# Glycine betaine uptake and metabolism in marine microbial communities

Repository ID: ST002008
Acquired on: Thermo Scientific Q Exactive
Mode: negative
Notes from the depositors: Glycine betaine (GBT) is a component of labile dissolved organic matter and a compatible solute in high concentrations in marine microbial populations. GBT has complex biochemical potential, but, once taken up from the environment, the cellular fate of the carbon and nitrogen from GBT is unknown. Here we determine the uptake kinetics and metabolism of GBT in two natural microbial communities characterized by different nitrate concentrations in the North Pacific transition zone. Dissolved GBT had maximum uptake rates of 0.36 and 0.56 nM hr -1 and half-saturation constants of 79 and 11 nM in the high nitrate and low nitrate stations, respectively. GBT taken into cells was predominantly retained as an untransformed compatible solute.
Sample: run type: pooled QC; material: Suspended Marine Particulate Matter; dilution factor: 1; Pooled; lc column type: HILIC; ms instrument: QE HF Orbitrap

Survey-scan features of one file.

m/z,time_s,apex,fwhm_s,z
116.9275,5,3.2e7,21,-
80.9640,5,1.6e7,4,-
61.9871,5,1.4e7,6,-
107.0352,5,3.9e6,4,-
83.0239,5,3.2e6,4,-
145.0511,5,1.8e6,5,-
68.0130,5,1.6e6,5,-
86.0236,5,1.4e6,4,-
99.9247,5,1.2e6,4,-
131.0353,5,1.2e6,5,-
82.0287,5,1.2e6,4,-
73.0283,5,8.2e5,16,-
171.0669,5,7.6e5,7,-
157.0511,5,7.5e5,7,-
135.9442,7,1.2e7,4,-
85.9984,7,1.1e7,5,-
137.9396,7,4.8e6,4,-
118.9172,7,1.5e6,5,-
212.0748,9,1.0e8,23,1
60.0079,9,3.5e6,17,-
75.0076,9,1.9e6,523,-
283.2645,9,1.3e6,158,-
114.9352,9,1.1e6,128,-
60.9829,10,1.4e6,9,-
61.0003,13,1.3e6,26,-
60.8697,16,8.6e5,4,-
61.0010,17,1.3e6,7,-
156.0117,18,8.7e6,534,1
106.0400,18,4.2e6,4,-
107.0352,18,1.0e6,4,-
132.0557,18,6.9e5,7,-
60.9879,19,6.9e6,32,-
61.9871,23,2.8e6,17,-
60.8696,24,6.8e5,10,-
65.0134,25,7.3e5,9,-
60.9831,26,1.4e6,17,-
60.9830,33,1.4e6,14,-
107.0352,33,1.1e6,3,-
109.0397,33,8.6e5,5,-
106.0400,34,3.7e6,4,-
94.9795,36,8.6e5,36,-
60.9956,38,6.1e6,11,-
60.8697,43,8.5e5,18,-
60.9879,44,6.5e6,21,-
61.1144,44,8.5e5,20,-
61.0013,47,1.0e6,7,-
60.9957,52,6.4e6,8,-
60.9832,52,1.5e6,20,-
61.9871,53,2.6e6,27,-
249.9768,53,7.3e5,111,-
61.0012,54,1.2e6,6,-
107.0352,54,8.7e5,4,-
106.0400,55,3.7e6,5,-
106.0400,60,4.3e6,5,1
61.0004,60,1.3e6,9,-
107.0352,60,9.1e5,5,-
109.0397,60,8.8e5,4,-
60.9958,66,6.6e6,8,-
61.0005,71,1.4e6,16,-
60.9832,73,1.4e6,23,-
107.0352,74,1.0e6,4,-
60.9957,78,6.9e6,19,-
60.9835,80,1.3e6,12,-
61.0004,83,1.5e6,33,-
60.8696,87,7.5e5,8,-
61.9871,95,2.3e6,12,-
106.0400,95,8.2e6,6,1
107.0352,95,2.8e6,6,-
132.0558,95,1.4e6,6,-
118.0400,95,8.8e5,5,-
131.0354,95,7.8e5,7,-
130.0401,95,7.7e5,6,-
120.0556,95,7.5e5,3,-
109.0396,96,8.4e5,7,-
145.0511,96,8.2e5,5,-
91.0290,96,7.4e5,6,-
60.9829,104,1.2e6,8,-
106.0400,106,9.4e6,4,-
107.0352,106,2.4e6,4,-
83.0239,106,2.0e6,4,-
109.0397,106,1.5e6,4,-
132.0558,106,1.3e6,5,-
91.0290,106,1.1e6,4,-
145.0511,106,8.6e5,5,-
82.0399,106,8.6e5,4,-
65.0133,106,8.5e5,6,-
92.0243,106,6.8e5,5,-
255.2332,110,1.6e6,422,-
162.9817,114,9.4e5,8,-
61.0016,114,7.3e5,21,-
193.0900,115,2.1e6,6,1
245.9359,115,8.6e5,8,-
60.8697,115,7.2e5,8,-
293.1762,116,1.7e6,7,1
60.9879,118,6.8e6,11,-
199.1700,118,1.1e6,8,1
213.0782,122,8.8e6,19,1
214.0706,122,3.9e6,18,1
61.9871,122,2.7e6,81,-
61.0005,123,1.6e6,30,-
171.1384,125,2.6e6,11,1
173.1177,125,1.1e6,6,1
60.9879,127,6.4e6,10,-
60.8697,128,8.3e5,6,-
157.1226,129,1.4e7,7,1
106.0400,129,5.1e6,19,-
107.0352,129,1.2e6,19,-
132.0557,132,1.0e6,4,-
213.9635,133,7.7e5,9,-
207.0118,134,4.4e6,8,1
143.1068,135,6.9e6,7,1
83.0239,135,1.9e6,5,-
60.9832,136,1.4e6,12,-
170.0275,136,9.6e5,9,-
60.9919,140,6.7e8,183,-
61.0005,142,1.4e6,18,-
165.9631,142,8.9e5,9,-
145.0861,144,9.5e5,6,-
129.0911,145,3.2e6,6,1
246.1137,147,8.5e6,7,1
106.0400,147,6.7e6,4,-
83.0239,147,1.7e6,4,-
107.0352,147,1.6e6,4,-
82.0399,147,1.1e6,5,-
202.1234,147,1.0e6,7,1
132.0557,147,8.7e5,4,-
65.0134,147,7.7e5,5,-
145.0510,147,7.5e5,5,-
91.0290,147,7.2e5,5,-
134.0061,154,1.7e6,6,-
60.9832,155,1.4e6,16,-
115.0752,155,9.1e5,3,-
61.0016,155,7.3e5,6,-
116.9275,157,2.2e6,13,-
106.0400,157,5.1e6,4,-
178.0538,157,1.9e6,6,1
107.0352,157,1.2e6,4,-
60.9829,157,1.1e6,3,-
109.0396,157,8.8e5,5,-
115.0754,158,1.3e7,6,1
131.0704,160,1.9e6,5,-
91.0209,161,1.6e7,5,1
74.9896,161,1.6e6,5,-
513.3297,161,9.6e5,4,-
92.0205,161,8.4e5,5,-
451.3296,162,2.5e6,4,1
173.1177,162,1.5e6,4,-
514.3246,162,1.4e6,5,1
237.1245,162,1.2e6,4,1
157.0862,162,8.1e5,4,-
104.0165,162,7.1e5,3,-
569.2654,162,6.9e5,5,1
225.1607,163,2.1e7,5,1
101.0597,163,2.0e6,4,-
209.0453,163,1.8e6,5,-
60.8696,164,8.0e5,20,-
357.0621,164,7.1e5,5,-
116.9275,165,2.8e6,35,-
121.0285,165,1.1e6,42,-
106.0400,167,4.9e6,5,1
107.0352,167,1.2e6,4,-
91.0291,167,7.3e5,4,-
60.9830,168,1.3e6,16,-
166.0536,173,9.9e5,498,-
124.9904,173,8.7e5,23,-
106.0400,174,4.8e6,6,-
107.0352,174,1.5e6,5,-
109.0397,174,8.5e5,6,-
132.0557,174,7.4e5,6,-
60.0080,176,2.7e6,14,-
337.9064,177,1.7e6,50,-
339.9045,177,8.5e5,33,-
114.9352,179,1.0e6,75,-
60.9830,179,1.5e6,11,-
60.8696,179,7.8e5,10,-
106.0400,180,5.7e6,5,1
60.0080,180,2.8e6,46,-
132.0557,180,1.2e6,4,-
109.0397,180,1.1e6,5,-
61.9960,181,1.1e6,538,-
60.9832,185,1.1e6,13,-
106.0400,187,7.8e6,3,-
107.0352,187,2.3e6,5,-
83.0239,187,1.6e6,4,-
91.0290,187,9.6e5,4,-
145.0511,187,7.9e5,11,-
60.8696,195,8.6e5,9,-
116.9275,198,1.9e6,5,-
116.9275,208,2.2e6,10,-
60.9830,208,1.4e6,20,-
61.1145,208,8.9e5,13,-
60.8696,208,8.1e5,6,-
129.0598,209,4.1e6,20,-
106.0400,210,6.8e6,4,1
107.0352,210,1.9e6,4,-
109.0397,210,1.5e6,4,-
145.0511,210,1.1e6,5,-
132.0558,210,1.1e6,4,-
91.0290,210,9.0e5,4,-
82.0399,210,7.7e5,4,-
